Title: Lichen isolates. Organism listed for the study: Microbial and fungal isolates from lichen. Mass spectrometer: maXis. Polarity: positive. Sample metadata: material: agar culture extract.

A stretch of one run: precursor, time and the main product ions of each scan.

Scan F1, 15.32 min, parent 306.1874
140.0114,34|148.1570,33|149.0231,100|150.0258,36|283.8835,28|289.0846,31|289.7076,40

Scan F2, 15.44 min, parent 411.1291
125.1000,59|137.9909,54|162.9010,59|173.8862,86|284.0909,81|315.1581,77|343.2901,54|346.8689,68|371.1553,100|373.1626,57|374.1667,65|389.7008,55|392.0656,64|393.2961,59

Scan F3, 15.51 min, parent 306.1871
149.0206,100|150.0245,37|167.8974,32|177.9143,32|186.0326,41|233.9205,33|238.9101,28|258.9764,30|261.1075,32|304.3111,29

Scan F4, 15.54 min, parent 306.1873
98.9602,33|111.9106,36|124.9731,36|140.0677,36|142.0936,33|149.0231,100|150.0255,33|199.1471,33|203.9408,39|207.9117,41|208.1987,39|210.9532,35|212.8537,34|289.0400,36

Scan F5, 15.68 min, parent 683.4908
143.0800,61|173.0764,62|202.9514,70|226.9488,100|294.9375,54|302.1797,70|306.8962,52|479.2336,57|500.1969,71|506.3047,66|579.1072,61|596.5164,57|604.3437,54|681.0159,66

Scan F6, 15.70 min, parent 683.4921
45.9336,60|166.1638,63|284.2289,68|302.1418,75|353.8619,75|393.7390,66|430.9098,91|473.1276,100|538.0781,76|597.3359,75|646.7990,74|652.2772,78|655.2286,97|671.4468,65

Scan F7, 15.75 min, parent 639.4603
90.9751,60|200.1173,60|217.0438,62|265.9631,62|357.1559,68|359.2616,59|363.0363,65|435.8560,60|518.8210,59|520.9175,100|553.2963,62|554.3095,94|556.3499,59|607.2133,59

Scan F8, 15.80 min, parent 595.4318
69.9790,78|199.0912,89|259.1078,76|260.1179,80|298.3069,80|327.2535,81|331.1788,74|375.4541,76|444.8735,89|464.4745,100|509.2592,85|583.5507,85|592.4111,78|593.2204,78

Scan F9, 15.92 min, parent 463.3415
135.0195,46|139.0101,53|144.0770,62|156.0827,57|162.9013,51|177.1084,54|365.2551,45|377.2074,74|378.1357,47|393.2085,100|398.4766,46|460.2824,47|460.3194,57|461.4089,44

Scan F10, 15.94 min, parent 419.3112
129.0554,89|173.0816,51|221.1033,61|227.0827,55|281.9082,68|285.2295,70|293.1457,57|324.8026,53|349.1922,100|376.0443,64|384.7626,53|396.1673,76|401.2181,57|416.7618,70

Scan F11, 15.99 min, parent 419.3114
125.0602,85|128.9539,69|149.0233,87|181.0475,84|196.9993,73|298.2798,100|339.0891,67|340.1087,75|349.1784,69|375.2310,73|381.7320,82|417.3893,78

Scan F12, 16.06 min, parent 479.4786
125.0801,20|128.9537,20|187.1473,19|225.1440,25|228.1608,18|321.3162,19|363.2151,20|421.3651,38|425.2109,18|461.4247,100|462.3668,23|462.4204,49|463.4430,23|477.4142,26

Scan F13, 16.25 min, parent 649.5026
179.1110,39|198.1432,37|220.8844,36|226.9508,33|314.3499,38|408.3417,41|435.1838,33|480.7860,100|507.2859,36|515.9155,42|584.7913,33|585.8608,45|630.4482,43|639.8326,33

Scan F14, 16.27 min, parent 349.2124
102.8546,95|123.1155,76|128.9964,89|178.0256,80|180.1002,100|199.0629,73|210.0609,82|247.1704,73|271.0211,69|278.8386,69|283.8896,69|307.9216,64|334.8246,71|347.2142,82

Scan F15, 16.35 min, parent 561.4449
251.1135,74|313.1869,79|351.1269,85|357.1411,89|371.1523,72|386.8389,75|401.8927,79|416.2466,75|425.1127,72|488.3262,77|506.6053,87|545.3696,100|558.6635,74|559.3826,83

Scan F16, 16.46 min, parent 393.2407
137.0575,62|140.9573,50|173.0843,51|175.1406,55|226.9479,55|292.1925,59|297.2173,50|306.9765,72|308.1842,53|309.2123,100|355.2634,54|367.2050,55|377.3209,54|391.3021,78

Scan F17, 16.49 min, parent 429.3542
124.1136,62|160.1693,62|203.1016,93|220.9553,78|257.2561,83|273.0698,73|276.7524,65|372.0488,68|390.1963,65|392.3024,67|403.9415,65|426.3152,77|427.2813,63|427.3152,100

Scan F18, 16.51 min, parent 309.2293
125.8580,62|159.1406,57|171.0737,49|171.2221,46|173.0683,47|221.1490,100|237.9678,51|248.2668,51|249.2273,66|258.7744,54|281.1733,48|284.2922,90|306.1582,51|307.1577,47

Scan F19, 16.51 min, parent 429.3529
90.9789,87|159.1180,71|171.0607,75|220.1364,90|224.8268,62|226.9475,67|263.1307,70|283.2361,78|354.3107,75|377.3264,100|411.3278,68|426.1505,84|426.4642,75|427.3224,75

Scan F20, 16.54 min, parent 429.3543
149.0983,15|158.9588,17|163.1095,15|199.1277,19|209.0297,16|219.9919,17|226.9536,100|348.7956,19|359.8167,17|386.1927,16|391.3121,20|409.3089,24|411.3044,18|427.3243,50

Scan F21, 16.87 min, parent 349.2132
126.0705,76|127.9321,74|163.1504,76|181.9779,89|193.1936,68|210.1855,76|219.2107,74|256.9501,81|279.6975,100|282.0757,83|308.7857,91|335.3101,93|347.1960,74|347.2294,83

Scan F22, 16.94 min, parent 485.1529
282.9516,83|353.8164,72|357.3474,51|385.1684,66|413.9546,100|414.4083,77|441.1532,85|442.3076,57|447.3617,74|482.3275,70|483.2717,66|483.3680,72

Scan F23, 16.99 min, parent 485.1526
129.9908,57|192.1242,59|210.9967,56|342.3506,65|354.2884,55|357.3429,96|416.2377,58|435.7234,66|446.7769,59|453.2831,67|469.5063,57|482.2675,100|482.3010,56|483.3755,60

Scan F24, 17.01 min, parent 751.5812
226.9492,85|265.9534,81|301.1906,100|324.1247,85|343.2827,77|371.1646,100|421.6921,96|456.3473,94|589.4205,81|612.1423,77|659.7592,94|686.4551,85|697.9521,83|738.5873,77

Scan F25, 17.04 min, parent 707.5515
163.1448,76|197.9747,91|226.9494,100|269.8688,72|300.9590,72|329.8176,83|371.1581,72|427.2679,79|572.9726,72|647.4099,74|656.7969,76|682.0171,74|700.6619,74|703.5445,86

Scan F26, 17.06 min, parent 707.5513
158.9675,77|265.9568,81|293.1216,100|302.1517,82|304.9778,95|320.8581,84|430.9101,89|432.3523,91|503.2502,72|503.3707,77|540.8648,84|582.1520,74|619.3827,72|706.0096,93

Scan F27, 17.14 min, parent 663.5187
252.8758,32|261.0814,32|285.1014,40|388.8485,48|439.2051,100|463.1750,35|483.9761,31|495.2728,47|524.8358,33|552.3340,64|607.3929,47|612.3834,32|634.0001,38|661.4594,39

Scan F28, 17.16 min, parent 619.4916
162.9393,81|173.0738,90|197.9749,77|311.1506,79|357.1603,81|380.1893,74|389.3478,71|418.0469,76|434.8975,71|548.0775,71|564.1141,76|574.1418,79|617.4349,85|617.5916,100

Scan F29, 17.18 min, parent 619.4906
250.7510,66|319.9041,72|331.1212,67|456.3654,64|481.1270,63|516.7798,75|552.9391,62|566.9308,63|599.4615,82|609.2764,66|616.4884,100|617.1093,62|617.4735,79|617.5179,70

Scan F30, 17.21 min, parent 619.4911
173.0870,73|239.0964,78|263.2424,84|309.2124,73|311.2632,82|338.2392,84|441.8776,82|447.9142,82|459.0862,100|501.3063,73|509.7188,73|513.2161,85|556.1635,78|594.0696,87

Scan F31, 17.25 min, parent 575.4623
158.9675,53|172.1062,50|173.0789,55|243.1445,55|304.9744,49|321.8036,54|333.9478,56|351.1710,51|371.1778,62|439.1969,65|458.5184,61|534.5331,58|573.4468,100|573.5262,54

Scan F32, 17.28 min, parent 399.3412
124.0826,46|173.1339,42|181.0472,43|212.7930,44|217.1056,37|238.7792,51|265.9537,45|302.7230,40|347.3438,39|357.1494,39|381.3153,44|396.6586,52|397.2970,38|397.3422,100

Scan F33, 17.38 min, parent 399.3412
163.1479,58|177.1985,66|209.1164,72|221.0977,100|257.8059,66|270.2492,64|275.0009,64|285.8084,78|317.3001,69|357.1434,83|363.9593,58|381.2896,83|381.8058,70|397.3181,61

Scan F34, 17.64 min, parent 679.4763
143.1062,31|159.1383,29|226.9453,40|301.1634,29|362.9344,39|371.0324,29|395.3241,32|510.9369,34|527.1052,29|642.9224,33|676.7637,29|677.1159,32|677.4404,100|677.5693,78

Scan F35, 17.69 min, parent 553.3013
97.1019,72|132.9824,67|173.0786,72|226.9473,78|269.1108,73|309.1974,70|339.9716,70|355.2850,87|433.3745,68|442.1649,70|459.7331,87|496.1756,67|550.6254,93|551.3206,100

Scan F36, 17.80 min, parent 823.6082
65.9254,65|173.0789,62|216.8417,70|217.0996,100|265.9731,66|351.1487,63|365.3572,68|427.8616,68|510.3878,65|525.5295,65|693.7473,73|787.5334,63|790.7706,63|821.5495,80

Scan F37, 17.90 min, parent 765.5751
187.0763,72|201.1124,85|217.1010,64|307.9951,66|347.2472,64|363.0971,61|450.7314,68|461.1900,64|523.2826,100|554.3475,61|563.3668,73|696.4212,84|696.5123,66|749.9680,66

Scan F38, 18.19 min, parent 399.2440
107.9648,32|133.0906,34|243.9439,36|261.1524,35|265.9584,60|296.3267,32|296.8614,34|303.8251,37|350.8318,33|357.1350,58|362.7371,34|368.3535,32|396.7328,34|397.3172,100

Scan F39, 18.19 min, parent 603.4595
123.0892,44|129.9886,47|173.0757,100|184.8834,39|266.0478,43|302.7126,54|304.9676,39|431.2872,54|446.3859,42|497.4008,42|528.8198,39|558.3964,44|563.4664,42|598.4524,39

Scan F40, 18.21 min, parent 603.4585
173.0822,100|186.0654,38|238.1496,33|295.6869,34|316.2198,36|383.9477,33|433.3015,36|439.1459,32|465.2304,31|485.4103,40|497.3528,38|599.8868,33|599.9198,36|601.4152,33

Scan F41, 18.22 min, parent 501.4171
90.1174,52|158.9603,59|211.9812,54|243.9494,51|256.9597,60|260.9117,58|285.2972,54|290.9693,65|311.2352,52|337.8551,56|383.3513,57|424.0793,56|426.0119,59|499.3863,100

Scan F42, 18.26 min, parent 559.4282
140.9571,83|179.1081,98|277.9421,77|284.2687,87|329.2399,75|352.9053,83|421.2590,81|457.3342,94|525.8304,100|527.8403,88|529.2863,96|556.8383,92|557.0826,83|557.3456,92

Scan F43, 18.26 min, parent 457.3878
237.1457,35|288.9555,31|302.9201,29|315.1758,40|335.6811,35|346.7836,32|361.1125,34|371.1584,33|405.8554,30|409.7620,34|432.1866,29|454.7755,32|455.3095,100|455.8500,32

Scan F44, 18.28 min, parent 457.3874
125.0489,31|135.9413,41|173.0789,63|216.0015,31|227.1937,38|239.8322,41|288.3539,37|316.1804,37|352.0258,33|371.1588,72|438.4323,41|455.0876,33|455.2719,70|455.3161,100

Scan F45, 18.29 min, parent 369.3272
67.9658,84|103.9841,66|216.8066,61|279.2912,66|299.1630,63|301.1426,72|303.1526,69|305.1518,84|307.8487,67|350.7871,61|355.0654,100|361.3360,70|367.1528,64|367.2886,66

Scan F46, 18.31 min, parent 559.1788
102.8711,63|116.9995,63|135.1237,76|240.2429,66|351.1533,100|358.6708,88|429.4162,70|441.2633,66|452.9200,100|515.8035,82|555.3712,64|555.8548,67|556.3472,64|557.3695,64

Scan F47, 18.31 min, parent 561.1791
205.0326,6|236.1637,5|294.9312,5|337.1277,5|357.1459,6|451.3203,7|457.2932,6|459.5047,6|478.1808,5|493.1234,6|513.3790,5|559.0638,5|559.1325,100|559.3840,84

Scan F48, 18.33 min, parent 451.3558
191.1875,80|227.1157,76|236.9872,65|237.8606,59|263.1536,69|296.8683,61|327.2354,62|339.0409,72|372.7748,82|382.0464,62|385.1778,100|396.3574,59|426.2701,63|449.3751,62

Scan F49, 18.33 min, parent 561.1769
152.1123,5|171.9314,5|185.8942,5|282.2793,5|284.2656,6|333.2028,5|347.0768,5|349.2754,5|477.0271,5|512.1179,5|513.3959,5|538.0223,5|559.1313,100|559.3789,53

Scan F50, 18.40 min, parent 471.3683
172.1118,32|175.0328,33|217.1060,44|265.9619,36|267.7000,37|427.1918,33|448.9006,37|450.5467,34|460.4649,32|462.8682,33|467.7925,31|468.2948,33|469.2948,45|469.3237,100

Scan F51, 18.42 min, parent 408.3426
122.0553,11|164.1035,18|179.1292,13|192.1360,10|206.1531,17|220.1672,13|221.1739,94|222.1779,21|236.1616,15|248.1620,15|250.1764,100|266.1734,34|362.3034,31|406.2933,18

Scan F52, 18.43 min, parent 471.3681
108.0537,24|129.9849,42|193.1934,31|265.9553,28|272.9515,30|302.9108,27|304.9051,35|313.7151,25|371.3430,25|412.1227,33|425.3133,37|430.3727,25|453.2537,31|469.3276,100

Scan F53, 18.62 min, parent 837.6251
117.9577,35|173.0780,100|202.9799,26|289.1184,23|364.2666,25|371.1613,22|439.4375,27|482.3322,28|516.7523,22|540.4583,23|605.0438,21|691.5376,25|751.5349,22|834.7792,36

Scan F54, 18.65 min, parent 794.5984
220.1646,40|221.1729,85|222.1767,38|223.1882,25|236.1596,50|244.1755,26|250.1752,89|266.1724,72|301.2076,30|362.3063,57|364.2542,32|408.3077,100|411.3197,33|792.7127,36

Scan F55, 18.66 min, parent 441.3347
158.9670,58|183.8775,73|315.1563,100|345.0210,52|353.1645,53|371.1588,60|390.2030,61|402.8929,55|423.3402,58|438.2357,63|438.4131,73|439.2708,60|439.3735,87|439.4110,78

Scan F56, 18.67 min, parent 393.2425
116.9903,46|153.0081,41|156.9834,52|174.0144,32|229.1561,34|234.2973,35|241.1369,33|250.0255,35|313.1664,91|314.1670,66|315.1515,34|320.1945,44|349.1900,100|389.1972,36

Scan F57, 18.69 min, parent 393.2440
124.9931,62|140.9949,54|143.0013,51|149.0229,55|170.9952,64|177.0079,52|203.8879,63|216.9178,63|283.9802,52|313.1654,100|329.2326,69|331.1800,94|391.1820,55|391.2859,88

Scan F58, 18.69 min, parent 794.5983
131.0389,41|141.0303,42|217.0993,44|236.1629,44|251.1917,45|313.1192,45|371.1469,41|382.2910,40|433.1636,40|437.2699,77|535.3613,42|551.5264,53|791.7153,100|792.7114,43

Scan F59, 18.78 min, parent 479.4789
184.0372,28|190.9783,26|219.0924,25|225.1420,64|242.1090,33|278.0219,27|321.3242,37|371.1655,43|422.3638,48|441.2914,100|442.2367,30|461.4241,63|464.4544,28|477.4094,28

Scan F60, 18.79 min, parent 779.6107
184.0736,96|213.1036,79|217.0991,87|253.1925,87|263.2406,85|347.2213,85|365.0985,89|366.1907,85|367.1855,81|371.1816,89|418.8404,83|467.1803,100|761.0732,81|777.5330,100

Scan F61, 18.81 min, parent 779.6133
158.9649,47|236.1568,48|250.1677,45|262.1985,65|352.8923,50|369.2017,53|399.1793,49|441.3004,47|443.0530,50|504.3221,55|584.5120,49|601.4695,46|776.6573,48|777.5458,100

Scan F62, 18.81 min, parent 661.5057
173.0709,83|188.9921,88|225.0088,77|261.1297,75|279.7368,97|309.1068,73|323.1472,90|371.1776,68|499.6712,73|514.8440,100|573.4592,80|593.4766,73|606.3702,72|615.4559,72

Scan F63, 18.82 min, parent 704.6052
107.0855,59|131.0799,57|140.0913,57|166.1353,71|183.1181,63|211.1585,63|225.1522,65|355.3020,59|389.2688,58|417.3061,59|429.3269,60|539.0840,73|612.4943,100|697.6577,71

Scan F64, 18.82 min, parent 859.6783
173.0788,9|214.0081,5|232.9836,6|302.2026,6|315.1526,6|435.3327,6|439.0322,5|441.2971,100|441.4207,7|441.4626,6|442.2983,23|443.3016,12|471.0900,5|770.8720,6

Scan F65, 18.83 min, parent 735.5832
146.0518,51|173.0761,71|236.1567,66|245.2591,62|267.1739,51|270.9687,53|395.2793,57|402.9536,76|441.3018,100|455.3274,58|708.6081,51|714.6606,64|715.7124,55|733.6625,51

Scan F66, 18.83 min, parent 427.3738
110.1219,85|251.1286,68|274.0208,67|284.8058,100|331.2688,87|368.3034,75|382.1937,70|398.3167,72|411.3265,77|415.7096,82|417.0620,68|425.1444,78|425.2674,72|425.2792,70

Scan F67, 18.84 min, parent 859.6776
109.0905,8|217.1083,7|261.1328,7|269.1012,7|315.1529,7|371.1597,7|423.1810,7|433.9426,8|441.2972,100|442.3019,25|443.3017,11|596.3356,7|722.0806,7|856.7772,9

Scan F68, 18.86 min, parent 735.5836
139.1482,37|166.1250,48|173.0747,43|175.0086,40|204.9920,40|210.9966,36|217.0966,39|291.2096,36|343.2874,42|395.2852,100|731.5959,40|733.3661,42|733.5428,37|733.6141,51

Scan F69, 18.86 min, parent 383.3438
138.0797,69|187.1497,81|191.8014,65|214.9524,65|219.0687,75|280.2662,79|291.8451,62|293.2101,65|301.2597,66|310.1574,100|341.1737,75|358.0291,81|359.1749,66|381.2022,63

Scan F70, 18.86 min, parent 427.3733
159.9626,74|181.0818,79|193.0493,71|216.8035,69|279.2476,63|333.2823,71|359.0316,68|362.9301,100|382.4428,69|385.1806,77|385.2464,74|403.1934,68|408.3410,74|425.2775,79

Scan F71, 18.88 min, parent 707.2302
187.1430,21|197.1284,18|199.1461,20|291.1518,18|371.1034,22|441.3104,15|511.1338,14|612.4949,39|613.4921,16|614.4947,16|703.5349,15|704.5489,39|705.4770,100|705.5490,32

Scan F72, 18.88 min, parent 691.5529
101.0320,56|109.1050,60|217.1111,100|227.1903,60|231.9487,81|264.1550,69|371.1620,61|493.4486,59|585.8789,61|589.0143,65|646.4534,60|671.6536,74|688.6238,83|690.0190,57

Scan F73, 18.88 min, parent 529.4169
75.9811,58|173.0813,100|219.0186,70|232.1033,47|304.9011,96|307.3107,59|330.0346,50|372.1635,58|435.3324,58|445.3724,61|481.0818,50|487.5466,58|512.4420,61|526.8346,58

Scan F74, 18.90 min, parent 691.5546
131.0890,80|217.1119,88|247.8279,97|273.1714,82|275.1461,85|292.8524,95|339.2531,82|357.8973,77|412.3761,78|434.2288,82|441.2999,100|618.9465,83|672.7457,80|687.4770,77

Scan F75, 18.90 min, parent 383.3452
129.9816,81|189.0167,87|190.1347,69|217.0966,81|221.2185,100|253.1132,100|269.1176,87|287.1281,81|291.7703,83|301.1595,67|327.2206,90|341.1840,71|359.1975,83|362.4222,87

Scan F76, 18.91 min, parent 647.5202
113.0906,84|175.2035,96|225.1163,100|229.0903,91|315.1510,89|320.1845,86|417.3263,82|457.2107,79|480.2050,95|499.8045,77|572.9302,88|604.4015,84|645.4297,77|645.9275,77

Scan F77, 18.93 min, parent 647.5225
135.0795,42|217.1018,100|257.0105,41|335.3644,41|366.1645,45|371.1513,39|391.3257,47|444.3575,40|495.8444,41|503.2775,50|547.7886,42|587.4661,41|633.7357,50|645.4919,50

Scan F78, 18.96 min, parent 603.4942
141.1250,75|173.0743,100|173.1085,67|214.1421,55|304.2900,57|313.0172,59|441.1532,60|449.2664,55|511.2557,60|526.3052,65|583.4702,61|584.5120,54|601.4299,55|601.4670,95

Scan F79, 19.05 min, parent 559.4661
162.9723,70|201.8499,85|210.1131,89|337.9277,92|342.2845,88|405.2666,83|459.3287,82|467.3828,71|471.0689,77|474.5179,86|498.8667,73|516.1504,92|557.3931,100|557.4391,95

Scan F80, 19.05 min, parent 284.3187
81.0650,47|102.0891,52|107.9668,67|151.9503,51|215.7763,62|217.1091,47|219.1397,64|228.2388,100|240.2300,46|243.0546,46|254.1532,53|279.8069,49|282.2090,84|282.3261,64

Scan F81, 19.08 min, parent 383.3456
152.9012,74|154.1317,89|176.0133,83|255.3061,67|256.0763,65|266.1192,71|290.8636,74|297.9390,88|302.3594,80|344.1907,70|349.2901,67|372.9168,79|381.2425,74|381.3061,100

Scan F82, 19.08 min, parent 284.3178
97.1001,64|101.0961,63|136.0875,76|142.1601,60|161.1303,63|166.9727,64|176.8222,57|177.1320,56|179.8601,100|219.1101,74|244.1510,69|268.2533,61|274.1891,76|282.2837,47

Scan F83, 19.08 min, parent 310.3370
132.9850,28|153.1646,31|154.1243,28|157.9228,28|184.1615,36|184.2074,34|185.1486,34|195.0928,30|198.1795,30|198.2131,32|229.9136,30|252.9868,30|268.3009,100|308.1707,36

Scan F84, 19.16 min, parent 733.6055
97.0293,77|221.1203,63|233.2323,60|272.1850,58|319.2222,60|395.2748,88|422.3167,63|441.3126,57|559.5126,61|568.1514,57|569.3142,61|631.6008,64|730.6230,63|731.5645,100

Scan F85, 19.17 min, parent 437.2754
97.0469,46|197.2331,54|220.1537,51|231.9120,42|256.2572,43|269.2085,40|310.9319,41|327.8359,48|339.3489,78|357.3544,100|371.1577,42|371.3609,43|373.2003,45|433.6682,45

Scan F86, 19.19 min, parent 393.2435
133.1026,65|149.0224,76|158.9719,66|207.0969,81|265.8456,65|302.1991,69|356.3618,65|363.7940,74|370.7625,60|384.9367,60|385.2804,71|391.1931,100|391.2532,91|391.3161,97

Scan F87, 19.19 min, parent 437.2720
301.1725,35|301.2855,43|312.9035,33|315.1607,32|315.3056,33|339.3446,41|357.3567,100|358.3506,53|361.2362,29|371.1613,44|391.3554,37|411.3254,34|419.4297,30|435.2169,32

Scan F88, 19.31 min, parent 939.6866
99.0811,98|121.1033,82|236.9864,88|279.1180,88|442.3035,80|481.2350,80|489.2579,92|584.2281,90|630.4374,82|705.4597,80|751.8222,100|760.0795,80|770.5461,80|885.7698,82

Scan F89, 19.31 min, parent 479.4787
125.1111,17|187.0246,17|195.0900,19|195.1762,16|225.1402,24|321.3269,52|322.3336,25|421.3632,24|423.3560,26|441.2963,36|442.2936,17|461.4236,100|462.4311,52|477.3061,18

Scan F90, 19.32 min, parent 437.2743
111.1181,36|141.0848,38|241.2303,34|298.2963,39|319.2914,32|320.3128,34|339.3440,49|351.1558,35|355.6682,45|357.3575,100|358.3567,52|364.2851,32|371.1636,36|434.3616,33

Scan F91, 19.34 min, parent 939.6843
129.9860,85|195.0535,91|254.9590,91|256.9586,94|372.1861,96|413.3305,85|439.2817,79|469.2872,96|503.2804,83|577.1818,94|628.1796,85|843.5991,100|901.2656,85|907.4963,81
